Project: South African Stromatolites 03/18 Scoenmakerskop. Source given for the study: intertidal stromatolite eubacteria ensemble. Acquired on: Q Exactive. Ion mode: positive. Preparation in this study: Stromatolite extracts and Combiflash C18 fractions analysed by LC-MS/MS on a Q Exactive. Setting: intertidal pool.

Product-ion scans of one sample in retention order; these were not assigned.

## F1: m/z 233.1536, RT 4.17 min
Mz = 95.049 abundance = 42.8
Mz = 109.101 abundance = 19.0
Mz = 121.101 abundance = 16.0
Mz = 131.086 abundance = 15.3
Mz = 135.081 abundance = 12.9
Mz = 137.096 abundance = 100.0
Mz = 145.101 abundance = 12.3
Mz = 149.096 abundance = 15.5
Mz = 173.133 abundance = 28.3
Mz = 177.091 abundance = 13.5
Mz = 187.148 abundance = 14.7
Mz = 191.143 abundance = 28.9
Mz = 205.159 abundance = 21.0
Mz = 233.152 abundance = 52.7

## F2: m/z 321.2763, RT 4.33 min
Mz = 209.151 abundance = 100.0
Mz = 321.276 abundance = 72.9

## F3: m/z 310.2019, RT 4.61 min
Mz = 81.070 abundance = 25.4
Mz = 83.086 abundance = 13.9
Mz = 93.070 abundance = 9.4
Mz = 95.086 abundance = 23.9
Mz = 98.060 abundance = 16.5
Mz = 114.055 abundance = 19.1
Mz = 116.071 abundance = 87.7
Mz = 137.133 abundance = 8.8
Mz = 149.132 abundance = 29.7
Mz = 167.143 abundance = 16.0
Mz = 264.196 abundance = 68.7
Mz = 282.206 abundance = 100.0
Mz = 292.192 abundance = 19.1
Mz = 310.205 abundance = 83.3

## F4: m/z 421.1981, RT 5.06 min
Mz = 80.948 abundance = 1.9
Mz = 90.977 abundance = 2.0
Mz = 103.036 abundance = 0.9
Mz = 216.921 abundance = 1.1
Mz = 283.239 abundance = 1.1
Mz = 363.192 abundance = 1.5
Mz = 380.240 abundance = 5.6
Mz = 389.173 abundance = 15.3
Mz = 421.199 abundance = 100.0

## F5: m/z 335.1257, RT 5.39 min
Mz = 130.969 abundance = 3.6
Mz = 135.080 abundance = 3.6
Mz = 276.239 abundance = 3.0
Mz = 285.149 abundance = 5.3
Mz = 318.052 abundance = 5.6
Mz = 335.126 abundance = 100.0

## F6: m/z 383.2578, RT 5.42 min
Mz = 93.070 abundance = 18.1
Mz = 95.086 abundance = 16.8
Mz = 105.070 abundance = 14.1
Mz = 107.086 abundance = 14.9
Mz = 119.086 abundance = 22.9
Mz = 121.101 abundance = 17.7
Mz = 145.101 abundance = 14.1
Mz = 147.118 abundance = 13.8
Mz = 157.101 abundance = 18.9
Mz = 161.097 abundance = 14.1
Mz = 165.091 abundance = 15.0
Mz = 203.144 abundance = 20.4
Mz = 221.154 abundance = 18.1
Mz = 383.256 abundance = 100.0

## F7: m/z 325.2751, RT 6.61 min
Mz = 79.055 abundance = 11.0
Mz = 81.070 abundance = 31.2
Mz = 83.086 abundance = 17.0
Mz = 93.070 abundance = 18.5
Mz = 95.086 abundance = 30.8
Mz = 97.101 abundance = 13.9
Mz = 107.086 abundance = 13.6
Mz = 109.101 abundance = 23.1
Mz = 115.039 abundance = 39.9
Mz = 121.101 abundance = 20.7
Mz = 135.117 abundance = 18.1
Mz = 279.269 abundance = 30.0
Mz = 307.263 abundance = 8.9
Mz = 325.277 abundance = 100.0

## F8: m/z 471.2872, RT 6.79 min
Mz = 87.944 abundance = 1.0
Mz = 115.011 abundance = 1.0
Mz = 119.058 abundance = 0.9
Mz = 150.102 abundance = 1.8
Mz = 155.042 abundance = 0.9
Mz = 239.965 abundance = 1.1
Mz = 365.210 abundance = 3.3
Mz = 377.210 abundance = 3.2
Mz = 379.225 abundance = 13.8
Mz = 381.240 abundance = 0.9
Mz = 471.287 abundance = 100.0

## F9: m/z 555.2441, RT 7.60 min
Mz = 91.058 abundance = 10.5
Mz = 223.064 abundance = 5.8
Mz = 224.064 abundance = 6.6
Mz = 226.043 abundance = 4.1
Mz = 268.978 abundance = 3.7
Mz = 285.010 abundance = 7.5
Mz = 286.010 abundance = 7.9
Mz = 299.063 abundance = 7.0
Mz = 300.063 abundance = 3.5
Mz = 355.071 abundance = 6.9
Mz = 356.070 abundance = 15.5
Mz = 372.103 abundance = 4.8
Mz = 537.228 abundance = 35.2
Mz = 555.238 abundance = 100.0

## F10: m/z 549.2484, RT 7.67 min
Mz = 91.903 abundance = 3.8
Mz = 161.057 abundance = 5.8
Mz = 202.060 abundance = 4.8
Mz = 443.349 abundance = 4.2
Mz = 461.197 abundance = 10.5
Mz = 476.220 abundance = 26.2
Mz = 477.265 abundance = 5.8
Mz = 486.367 abundance = 13.4
Mz = 488.221 abundance = 3.8
Mz = 493.257 abundance = 2.5
Mz = 503.243 abundance = 36.7
Mz = 521.256 abundance = 33.0
Mz = 531.943 abundance = 3.1
Mz = 549.250 abundance = 100.0

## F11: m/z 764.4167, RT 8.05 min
Mz = 91.907 abundance = 5.5
Mz = 130.096 abundance = 3.8
Mz = 216.081 abundance = 6.2
Mz = 221.116 abundance = 10.7
Mz = 233.151 abundance = 35.9
Mz = 334.753 abundance = 5.5
Mz = 375.179 abundance = 7.0
Mz = 384.270 abundance = 5.0
Mz = 465.261 abundance = 18.1
Mz = 497.287 abundance = 70.6
Mz = 528.305 abundance = 12.8
Mz = 665.919 abundance = 4.5
Mz = 764.416 abundance = 100.0

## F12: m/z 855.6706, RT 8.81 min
Mz = 91.905 abundance = 6.5
Mz = 153.041 abundance = 5.9
Mz = 203.874 abundance = 5.2
Mz = 291.193 abundance = 11.1
Mz = 437.900 abundance = 7.1
Mz = 510.336 abundance = 6.0
Mz = 585.450 abundance = 13.3
Mz = 599.432 abundance = 16.0
Mz = 855.668 abundance = 100.0

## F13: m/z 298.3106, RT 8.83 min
Mz = 85.101 abundance = 3.0
Mz = 87.977 abundance = 3.4
Mz = 91.904 abundance = 2.7
Mz = 136.056 abundance = 1.4
Mz = 173.989 abundance = 8.5
Mz = 184.889 abundance = 10.7
Mz = 204.226 abundance = 1.4
Mz = 216.000 abundance = 2.0
Mz = 298.311 abundance = 100.0

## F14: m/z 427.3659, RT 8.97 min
Mz = 187.123 abundance = 11.7
Mz = 409.358 abundance = 100.0
Mz = 427.368 abundance = 38.3

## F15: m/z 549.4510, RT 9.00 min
Mz = 91.906 abundance = 0.6
Mz = 435.254 abundance = 0.8
Mz = 475.204 abundance = 0.7
Mz = 489.256 abundance = 0.5
Mz = 505.423 abundance = 11.8
Mz = 506.258 abundance = 0.7
Mz = 517.257 abundance = 0.6
Mz = 518.261 abundance = 0.6
Mz = 521.288 abundance = 1.4
Mz = 534.256 abundance = 0.5
Mz = 549.449 abundance = 100.0

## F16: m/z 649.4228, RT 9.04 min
Mz = 91.906 abundance = 1.9
Mz = 114.934 abundance = 1.1
Mz = 161.094 abundance = 1.8
Mz = 195.969 abundance = 1.2
Mz = 248.266 abundance = 1.1
Mz = 295.167 abundance = 9.1
Mz = 310.190 abundance = 4.7
Mz = 340.774 abundance = 1.1
Mz = 347.198 abundance = 12.4
Mz = 362.222 abundance = 13.1
Mz = 399.931 abundance = 1.2
Mz = 495.326 abundance = 3.7
Mz = 539.580 abundance = 1.3
Mz = 649.423 abundance = 100.0

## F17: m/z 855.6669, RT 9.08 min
Mz = 81.070 abundance = 4.3
Mz = 175.159 abundance = 3.0
Mz = 291.194 abundance = 18.6
Mz = 420.714 abundance = 3.7
Mz = 471.283 abundance = 3.9
Mz = 585.448 abundance = 10.2
Mz = 587.470 abundance = 6.6
Mz = 599.428 abundance = 9.9
Mz = 855.669 abundance = 100.0

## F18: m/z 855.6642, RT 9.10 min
Mz = 291.194 abundance = 20.6
Mz = 306.027 abundance = 3.3
Mz = 462.541 abundance = 3.5
Mz = 466.841 abundance = 3.8
Mz = 585.447 abundance = 11.1
Mz = 587.463 abundance = 8.7
Mz = 599.429 abundance = 10.6
Mz = 715.082 abundance = 3.9
Mz = 855.669 abundance = 100.0

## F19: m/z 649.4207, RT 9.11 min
Mz = 161.094 abundance = 5.1
Mz = 295.167 abundance = 80.9
Mz = 310.191 abundance = 46.9
Mz = 347.199 abundance = 81.3
Mz = 362.222 abundance = 93.8
Mz = 649.422 abundance = 100.0

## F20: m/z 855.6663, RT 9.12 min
Mz = 91.906 abundance = 4.3
Mz = 245.029 abundance = 3.1
Mz = 273.219 abundance = 3.1
Mz = 291.194 abundance = 15.9
Mz = 307.311 abundance = 3.5
Mz = 585.449 abundance = 12.4
Mz = 587.458 abundance = 5.8
Mz = 599.428 abundance = 12.5
Mz = 855.669 abundance = 100.0

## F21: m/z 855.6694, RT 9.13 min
Mz = 79.987 abundance = 3.2
Mz = 81.070 abundance = 4.1
Mz = 98.861 abundance = 2.8
Mz = 164.092 abundance = 3.2
Mz = 167.184 abundance = 2.9
Mz = 291.195 abundance = 18.9
Mz = 477.812 abundance = 3.6
Mz = 585.448 abundance = 13.0
Mz = 587.465 abundance = 8.5
Mz = 599.426 abundance = 13.9
Mz = 621.741 abundance = 3.6
Mz = 784.125 abundance = 4.5
Mz = 801.540 abundance = 3.8
Mz = 855.667 abundance = 100.0

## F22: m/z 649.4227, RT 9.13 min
Mz = 161.094 abundance = 5.4
Mz = 295.167 abundance = 83.1
Mz = 310.191 abundance = 38.4
Mz = 331.204 abundance = 7.3
Mz = 347.199 abundance = 83.7
Mz = 362.222 abundance = 100.0
Mz = 649.421 abundance = 56.2

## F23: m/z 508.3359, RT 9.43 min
Mz = 230.040 abundance = 100.0
Mz = 256.264 abundance = 9.0
Mz = 463.374 abundance = 4.3
Mz = 467.389 abundance = 15.9
Mz = 508.331 abundance = 18.9

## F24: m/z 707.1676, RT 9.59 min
Mz = 174.114 abundance = 4.2
Mz = 230.792 abundance = 4.3
Mz = 266.893 abundance = 4.4
Mz = 275.946 abundance = 5.0
Mz = 473.301 abundance = 10.2
Mz = 575.122 abundance = 5.0
Mz = 579.331 abundance = 4.8
Mz = 707.168 abundance = 100.0

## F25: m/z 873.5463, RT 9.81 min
Mz = 386.848 abundance = 4.6
Mz = 461.198 abundance = 7.2
Mz = 462.202 abundance = 5.0
Mz = 471.752 abundance = 4.2
Mz = 525.456 abundance = 5.8
Mz = 535.234 abundance = 100.0
Mz = 594.248 abundance = 14.8
Mz = 595.255 abundance = 64.1
Mz = 691.820 abundance = 5.4
Mz = 873.545 abundance = 38.9

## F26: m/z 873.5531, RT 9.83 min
Mz = 79.940 abundance = 4.2
Mz = 91.901 abundance = 4.5
Mz = 91.906 abundance = 6.9
Mz = 101.008 abundance = 4.2
Mz = 234.810 abundance = 4.9
Mz = 461.195 abundance = 4.7
Mz = 535.234 abundance = 100.0
Mz = 538.726 abundance = 4.6
Mz = 594.244 abundance = 21.6
Mz = 595.256 abundance = 75.1
Mz = 873.545 abundance = 31.3

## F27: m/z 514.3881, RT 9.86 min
Mz = 204.063 abundance = 100.0
Mz = 236.090 abundance = 84.4
Mz = 514.386 abundance = 26.7

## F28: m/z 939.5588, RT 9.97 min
Mz = 91.906 abundance = 8.8
Mz = 552.214 abundance = 82.1
Mz = 553.221 abundance = 9.6
Mz = 567.239 abundance = 45.3
Mz = 570.222 abundance = 8.2
Mz = 585.247 abundance = 22.2
Mz = 587.228 abundance = 8.2
Mz = 602.248 abundance = 18.5
Mz = 611.228 abundance = 45.1
Mz = 617.272 abundance = 37.5
Mz = 629.236 abundance = 8.9
Mz = 643.252 abundance = 17.6
Mz = 661.262 abundance = 100.0
Mz = 939.560 abundance = 70.1

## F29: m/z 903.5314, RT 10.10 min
Mz = 557.253 abundance = 100.0
Mz = 579.235 abundance = 21.7
Mz = 835.553 abundance = 23.1
Mz = 857.531 abundance = 6.5

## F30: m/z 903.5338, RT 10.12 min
Mz = 91.903 abundance = 5.1
Mz = 170.864 abundance = 4.2
Mz = 483.213 abundance = 5.4
Mz = 513.264 abundance = 5.7
Mz = 557.253 abundance = 100.0
Mz = 579.236 abundance = 21.8
Mz = 835.549 abundance = 15.1

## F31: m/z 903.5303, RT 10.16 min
Mz = 483.216 abundance = 5.4
Mz = 513.259 abundance = 4.6
Mz = 539.239 abundance = 6.5
Mz = 557.252 abundance = 100.0
Mz = 579.237 abundance = 18.1
Mz = 835.553 abundance = 22.4

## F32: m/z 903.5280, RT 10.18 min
Mz = 483.215 abundance = 6.0
Mz = 513.262 abundance = 4.3
Mz = 539.244 abundance = 5.7
Mz = 557.253 abundance = 100.0
Mz = 557.340 abundance = 5.1
Mz = 579.233 abundance = 22.8
Mz = 835.546 abundance = 19.4
Mz = 873.500 abundance = 4.3

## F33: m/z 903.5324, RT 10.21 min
Mz = 483.217 abundance = 8.3
Mz = 513.260 abundance = 5.2
Mz = 557.253 abundance = 100.0
Mz = 557.341 abundance = 4.9
Mz = 579.234 abundance = 21.3
Mz = 835.548 abundance = 22.0

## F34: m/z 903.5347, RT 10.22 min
Mz = 483.216 abundance = 7.2
Mz = 513.261 abundance = 6.6
Mz = 539.239 abundance = 5.7
Mz = 557.253 abundance = 100.0
Mz = 579.232 abundance = 19.3
Mz = 835.550 abundance = 19.4
Mz = 857.529 abundance = 5.8

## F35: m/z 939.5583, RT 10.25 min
Mz = 524.220 abundance = 8.6
Mz = 552.214 abundance = 71.6
Mz = 553.222 abundance = 74.2
Mz = 567.236 abundance = 39.4
Mz = 570.231 abundance = 7.7
Mz = 585.248 abundance = 21.4
Mz = 601.247 abundance = 8.0
Mz = 602.246 abundance = 17.1
Mz = 611.226 abundance = 51.2
Mz = 617.277 abundance = 44.8
Mz = 629.237 abundance = 17.9
Mz = 643.252 abundance = 17.7
Mz = 661.263 abundance = 100.0
Mz = 939.561 abundance = 91.9

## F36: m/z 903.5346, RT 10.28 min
Mz = 483.214 abundance = 5.0
Mz = 557.252 abundance = 100.0
Mz = 579.235 abundance = 23.6
Mz = 835.545 abundance = 18.0
Mz = 857.532 abundance = 8.0

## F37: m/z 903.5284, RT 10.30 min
Mz = 339.161 abundance = 4.0
Mz = 483.219 abundance = 5.7
Mz = 539.243 abundance = 6.6
Mz = 557.253 abundance = 100.0
Mz = 579.233 abundance = 20.5
Mz = 835.551 abundance = 23.9
Mz = 857.528 abundance = 5.4

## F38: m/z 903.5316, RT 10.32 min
Mz = 483.216 abundance = 5.7
Mz = 513.265 abundance = 7.5
Mz = 539.240 abundance = 4.1
Mz = 557.252 abundance = 100.0
Mz = 579.235 abundance = 22.4
Mz = 835.545 abundance = 24.9
Mz = 857.531 abundance = 6.6

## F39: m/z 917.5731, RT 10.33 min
Mz = 500.223 abundance = 13.7
Mz = 530.229 abundance = 10.5
Mz = 533.258 abundance = 10.6
Mz = 545.254 abundance = 6.1
Mz = 547.235 abundance = 5.9
Mz = 561.250 abundance = 10.5
Mz = 579.261 abundance = 17.4
Mz = 589.245 abundance = 14.4
Mz = 607.253 abundance = 9.7
Mz = 621.271 abundance = 100.0
Mz = 638.275 abundance = 17.5
Mz = 639.283 abundance = 35.2
Mz = 899.571 abundance = 15.5
Mz = 917.563 abundance = 13.8

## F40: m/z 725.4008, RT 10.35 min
Mz = 407.226 abundance = 4.0
Mz = 435.258 abundance = 5.4
Mz = 447.218 abundance = 7.6
Mz = 461.232 abundance = 8.9
Mz = 507.287 abundance = 4.6
Mz = 534.261 abundance = 55.2
Mz = 535.270 abundance = 100.0
Mz = 725.400 abundance = 26.6

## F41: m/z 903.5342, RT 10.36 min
Mz = 483.220 abundance = 5.2
Mz = 513.263 abundance = 4.2
Mz = 539.242 abundance = 9.4
Mz = 557.253 abundance = 100.0
Mz = 557.341 abundance = 5.0
Mz = 579.234 abundance = 18.8
Mz = 835.547 abundance = 22.3
Mz = 857.528 abundance = 5.9

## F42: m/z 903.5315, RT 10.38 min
Mz = 483.217 abundance = 5.0
Mz = 513.260 abundance = 7.5
Mz = 539.239 abundance = 5.0
Mz = 557.253 abundance = 100.0
Mz = 579.233 abundance = 20.0
Mz = 835.551 abundance = 20.2
Mz = 857.532 abundance = 4.1

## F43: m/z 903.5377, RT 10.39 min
Mz = 483.215 abundance = 6.9
Mz = 513.264 abundance = 4.8
Mz = 539.243 abundance = 6.2
Mz = 557.252 abundance = 100.0
Mz = 579.236 abundance = 23.0
Mz = 835.549 abundance = 24.3
Mz = 857.528 abundance = 7.1

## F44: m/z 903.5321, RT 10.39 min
Mz = 483.219 abundance = 4.9
Mz = 513.258 abundance = 5.1
Mz = 539.241 abundance = 8.7
Mz = 557.252 abundance = 100.0
Mz = 579.231 abundance = 19.8
Mz = 835.548 abundance = 21.4
Mz = 857.526 abundance = 5.1

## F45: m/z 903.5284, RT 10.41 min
Mz = 513.263 abundance = 5.0
Mz = 539.236 abundance = 6.0
Mz = 557.253 abundance = 100.0
Mz = 579.237 abundance = 23.0
Mz = 835.552 abundance = 17.6
Mz = 857.521 abundance = 5.5

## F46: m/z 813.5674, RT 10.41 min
Mz = 435.253 abundance = 4.4
Mz = 436.257 abundance = 6.0
Mz = 448.220 abundance = 5.4
Mz = 462.237 abundance = 9.0
Mz = 463.239 abundance = 6.5
Mz = 508.282 abundance = 8.7
Mz = 509.281 abundance = 6.9
Mz = 534.263 abundance = 7.3
Mz = 535.268 abundance = 46.0
Mz = 536.273 abundance = 100.0
Mz = 537.277 abundance = 75.2

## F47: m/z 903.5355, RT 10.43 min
Mz = 483.217 abundance = 6.2
Mz = 539.242 abundance = 6.2
Mz = 557.253 abundance = 100.0
Mz = 579.234 abundance = 22.3
Mz = 835.550 abundance = 20.8
Mz = 857.540 abundance = 4.2

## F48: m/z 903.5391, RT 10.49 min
Mz = 513.264 abundance = 5.2
Mz = 539.243 abundance = 5.3
Mz = 557.253 abundance = 100.0
Mz = 579.235 abundance = 22.8
Mz = 835.547 abundance = 24.3
Mz = 857.533 abundance = 6.6

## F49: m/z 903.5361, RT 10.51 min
Mz = 483.215 abundance = 6.0
Mz = 539.241 abundance = 5.1
Mz = 557.252 abundance = 100.0
Mz = 579.235 abundance = 20.7
Mz = 835.550 abundance = 17.8
Mz = 857.529 abundance = 5.3

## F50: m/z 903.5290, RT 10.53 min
Mz = 91.903 abundance = 4.4
Mz = 483.218 abundance = 4.5
Mz = 513.264 abundance = 4.2
Mz = 539.242 abundance = 4.1
Mz = 557.252 abundance = 100.0
Mz = 579.231 abundance = 24.5
Mz = 835.548 abundance = 25.6
Mz = 857.531 abundance = 5.7

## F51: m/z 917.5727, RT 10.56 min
Mz = 500.220 abundance = 10.4
Mz = 530.230 abundance = 11.2
Mz = 531.243 abundance = 8.0
Mz = 533.257 abundance = 18.9
Mz = 561.247 abundance = 18.3
Mz = 578.251 abundance = 9.1
Mz = 579.263 abundance = 19.8
Mz = 589.245 abundance = 13.2
Mz = 607.256 abundance = 12.5
Mz = 621.272 abundance = 100.0
Mz = 638.273 abundance = 24.0
Mz = 639.283 abundance = 80.0
Mz = 866.264 abundance = 7.2
Mz = 899.572 abundance = 18.3

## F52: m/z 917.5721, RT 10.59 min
Mz = 91.902 abundance = 7.8
Mz = 458.211 abundance = 11.9
Mz = 533.256 abundance = 11.5
Mz = 561.252 abundance = 15.8
Mz = 563.232 abundance = 7.4
Mz = 578.252 abundance = 8.1
Mz = 579.259 abundance = 20.8
Mz = 589.241 abundance = 17.0
Mz = 590.254 abundance = 8.4
Mz = 621.271 abundance = 100.0
Mz = 638.273 abundance = 20.2
Mz = 639.282 abundance = 88.1
Mz = 899.555 abundance = 7.4
Mz = 917.560 abundance = 33.2

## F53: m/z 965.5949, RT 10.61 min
Mz = 91.902 abundance = 8.2
Mz = 338.013 abundance = 6.1
Mz = 363.780 abundance = 5.4
Mz = 428.338 abundance = 5.1
Mz = 446.439 abundance = 6.0
Mz = 493.973 abundance = 5.7
Mz = 529.410 abundance = 6.2
Mz = 553.245 abundance = 9.7
Mz = 599.286 abundance = 100.0
Mz = 600.296 abundance = 9.4
Mz = 623.250 abundance = 9.9
Mz = 655.271 abundance = 8.6
Mz = 687.303 abundance = 16.0
Mz = 965.589 abundance = 11.2

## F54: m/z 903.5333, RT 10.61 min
Mz = 483.215 abundance = 5.9
Mz = 513.261 abundance = 5.1
Mz = 557.252 abundance = 100.0
Mz = 579.233 abundance = 20.6
Mz = 625.268 abundance = 5.2
Mz = 835.553 abundance = 24.3
Mz = 857.525 abundance = 6.2

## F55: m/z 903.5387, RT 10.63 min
Mz = 513.260 abundance = 4.1
Mz = 533.217 abundance = 4.9
Mz = 539.243 abundance = 4.3
Mz = 557.253 abundance = 100.0
Mz = 579.237 abundance = 16.8
Mz = 593.234 abundance = 10.1
Mz = 625.268 abundance = 8.1
Mz = 835.551 abundance = 20.2
Mz = 857.520 abundance = 5.8

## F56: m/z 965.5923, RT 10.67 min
Mz = 91.902 abundance = 5.2
Mz = 91.907 abundance = 5.1
Mz = 553.245 abundance = 14.2
Mz = 599.287 abundance = 100.0
Mz = 600.297 abundance = 12.3
Mz = 623.251 abundance = 6.7
Mz = 655.274 abundance = 4.6
Mz = 687.300 abundance = 17.0
Mz = 775.005 abundance = 4.0
Mz = 933.569 abundance = 5.6
Mz = 965.593 abundance = 13.4

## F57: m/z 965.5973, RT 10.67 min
Mz = 91.903 abundance = 5.3
Mz = 525.249 abundance = 5.5
Mz = 553.244 abundance = 10.5
Mz = 569.280 abundance = 4.2
Mz = 599.288 abundance = 100.0
Mz = 600.291 abundance = 12.2
Mz = 623.250 abundance = 6.8
Mz = 687.301 abundance = 19.4
Mz = 878.586 abundance = 4.6
Mz = 965.600 abundance = 14.9

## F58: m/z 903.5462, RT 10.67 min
Mz = 91.905 abundance = 9.4
Mz = 95.086 abundance = 6.8
Mz = 312.966 abundance = 6.7
Mz = 348.116 abundance = 5.9
Mz = 517.219 abundance = 7.4
Mz = 533.216 abundance = 48.2
Mz = 556.479 abundance = 6.5
Mz = 557.253 abundance = 100.0
Mz = 561.218 abundance = 11.3
Mz = 565.245 abundance = 23.0
Mz = 579.233 abundance = 19.6
Mz = 593.239 abundance = 53.4
Mz = 625.265 abundance = 34.0
Mz = 835.549 abundance = 26.7

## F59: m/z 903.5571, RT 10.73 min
Mz = 487.211 abundance = 13.7
Mz = 505.225 abundance = 7.7
Mz = 517.223 abundance = 8.2
Mz = 533.219 abundance = 63.2
Mz = 557.254 abundance = 22.3
Mz = 561.214 abundance = 12.5
Mz = 565.242 abundance = 18.5
Mz = 579.236 abundance = 6.2
Mz = 593.239 abundance = 100.0
Mz = 625.266 abundance = 21.8
Mz = 835.544 abundance = 6.6

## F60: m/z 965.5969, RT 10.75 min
Mz = 81.070 abundance = 4.4
Mz = 91.906 abundance = 5.7
Mz = 525.250 abundance = 4.2
Mz = 527.265 abundance = 4.8
Mz = 553.246 abundance = 11.9
Mz = 569.281 abundance = 6.5
Mz = 595.258 abundance = 5.5
Mz = 599.286 abundance = 100.0
Mz = 600.294 abundance = 17.1
Mz = 623.251 abundance = 8.4
Mz = 687.302 abundance = 13.2
Mz = 878.595 abundance = 4.7
Mz = 965.584 abundance = 7.8
